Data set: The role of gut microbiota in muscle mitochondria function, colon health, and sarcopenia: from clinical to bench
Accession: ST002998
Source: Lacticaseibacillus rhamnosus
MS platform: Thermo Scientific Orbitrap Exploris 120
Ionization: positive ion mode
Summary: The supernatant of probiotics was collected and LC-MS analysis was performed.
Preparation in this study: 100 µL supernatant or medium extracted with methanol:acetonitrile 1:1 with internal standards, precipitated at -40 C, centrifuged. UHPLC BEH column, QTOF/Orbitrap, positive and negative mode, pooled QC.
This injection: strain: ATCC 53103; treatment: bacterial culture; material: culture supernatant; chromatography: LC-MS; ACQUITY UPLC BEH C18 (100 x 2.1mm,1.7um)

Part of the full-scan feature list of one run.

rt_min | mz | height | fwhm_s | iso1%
4.17 | 543.2 | 2.0e6 | 3 | -
4.17 | 372.2 | 1.8e6 | 3 | -
4.17 | 761.8 | 1.1e6 | 3 | -
4.17 | 221.6 | 6.2e5 | 5 | -
4.18 | 324.1 | 2.4e6 | 5 | -
4.18 | 801.4 | 2.1e6 | 3 | -
4.18 | 625.8 | 1.5e6 | 5 | 27
4.18 | 420.2 | 1.5e6 | 3 | -
4.18 | 415.2 | 1.3e6 | 3 | -
4.18 | 540.8 | 8.3e5 | 3 | -
4.18 | 574.8 | 7.8e5 | 3 | -
4.18 | 376.2 | 7.7e5 | 4 | -
4.18 | 646.8 | 7.5e5 | 3 | -
4.18 | 304.1 | 7.0e5 | 4 | -
4.18 | 445.2 | 6.4e5 | 4 | -
4.18 | 272.1 | 6.0e5 | 3 | -
4.18 | 465.3 | 5.7e5 | 3 | -
4.18 | 858.4 | 5.1e5 | 5 | -
4.18 | 994.5 | 4.9e5 | 4 | 55
4.19 | 661.3 | 5.6e6 | 4 | 30
4.19 | 582.3 | 5.5e6 | 4 | -
4.19 | 574.2 | 4.6e6 | 6 | -
4.19 | 499.1 | 1.2e6 | 3 | -
4.19 | 1022.5 | 1.0e6 | 4 | 54
4.19 | 112.1 | 8.2e5 | 3 | -
4.19 | 592.8 | 7.5e5 | 3 | -
4.19 | 618.8 | 6.8e5 | 3 | -
4.19 | 306.2 | 6.5e5 | 4 | -
4.19 | 593.3 | 6.4e5 | 3 | -
4.19 | 694.8 | 6.3e5 | 4 | -
4.19 | 695.3 | 5.7e5 | 4 | -
4.20 | 416.2 | 3.1e6 | 3 | 15
4.20 | 375.2 | 1.8e6 | 3 | -
4.20 | 367.1 | 1.8e6 | 4 | -
4.20 | 518.2 | 1.4e6 | 7 | -
4.20 | 447.2 | 1.2e6 | 5 | -
4.20 | 780.4 | 1.1e6 | 5 | 59
4.20 | 488.8 | 9.6e5 | 4 | -
4.20 | 489.3 | 8.3e5 | 3 | -
4.21 | 783.4 | 6.5e6 | 3 | 36
4.21 | 683.3 | 2.3e6 | 7 | -
4.21 | 544.3 | 2.1e6 | 4 | 28
4.21 | 500.3 | 2.0e6 | 4 | 21
4.21 | 392.2 | 1.9e6 | 4 | -
4.21 | 408.2 | 1.9e6 | 4 | -
4.21 | 285.2 | 1.7e6 | 5 | -
4.21 | 639.3 | 1.4e6 | 6 | 32
4.21 | 616.3 | 1.3e6 | 3 | 35
4.21 | 809.4 | 1.1e6 | 5 | 46
4.21 | 702.3 | 9.9e5 | 4 | 33
4.21 | 835.4 | 8.9e5 | 7 | 64
4.21 | 809.9 | 8.7e5 | 4 | -
4.21 | 392.7 | 7.3e5 | 4 | -
4.21 | 286.2 | 6.2e5 | 3 | -
4.21 | 774.4 | 5.2e5 | 9 | -
4.22 | 364.1 | 3.0e6 | 4 | 14
4.22 | 334.2 | 2.4e6 | 4 | 16
4.22 | 290.1 | 2.2e6 | 3 | 10
4.22 | 248.2 | 2.1e6 | 3 | -
4.22 | 455.7 | 2.1e6 | 4 | 13
4.22 | 456.2 | 1.3e6 | 3 | -
4.22 | 471.3 | 1.3e6 | 7 | -
4.22 | 260.2 | 1.2e6 | 4 | -
4.22 | 451.7 | 9.1e5 | 4 | -
4.22 | 474.2 | 8.9e5 | 7 | 29
4.22 | 500.8 | 8.9e5 | 5 | -
4.22 | 361.2 | 8.5e5 | 4 | -
4.22 | 908.4 | 8.4e5 | 5 | 61
4.22 | 334.7 | 8.2e5 | 4 | -
4.22 | 152.1 | 7.4e5 | 3 | -
4.22 | 420.7 | 7.4e5 | 3 | -
4.22 | 551.3 | 7.2e5 | 4 | -
4.22 | 406.2 | 6.4e5 | 4 | -
4.22 | 800.9 | 5.4e5 | 5 | -
4.22 | 853.9 | 4.8e5 | 8 | -
4.23 | 610.3 | 7.6e6 | 7 | 34
4.23 | 234.1 | 5.9e6 | 3 | 11
4.23 | 387.2 | 2.0e6 | 3 | 39
4.23 | 632.3 | 1.7e6 | 5 | 33
4.23 | 788.4 | 1.3e6 | 3 | 40
4.23 | 485.3 | 8.9e5 | 3 | -
4.23 | 731.3 | 8.1e5 | 4 | 37
4.23 | 761.8 | 7.7e5 | 3 | -
4.23 | 861.4 | 5.9e5 | 4 | 46
4.23 | 399.2 | 5.8e5 | 5 | -
4.23 | 504.3 | 5.5e5 | 3 | -
4.23 | 840.4 | 5.2e5 | 3 | 50
4.23 | 485.8 | 5.2e5 | 3 | -
4.24 | 232.1 | 7.9e6 | 5 | 8
4.24 | 321.2 | 7.1e6 | 3 | 7
4.24 | 687.3 | 2.5e6 | 3 | 31
4.24 | 321.7 | 2.0e6 | 3 | -
4.24 | 469.2 | 1.1e6 | 3 | -
4.24 | 71.3 | 9.1e5 | 3 | -
4.24 | 487.2 | 7.4e5 | 3 | -
4.24 | 701.4 | 6.4e5 | 3 | -
4.24 | 239.1 | 6.1e5 | 6 | -
4.24 | 675.3 | 5.6e5 | 4 | -
4.24 | 769.8 | 5.5e5 | 3 | -
4.26 | 313.2 | 7.3e6 | 4 | -
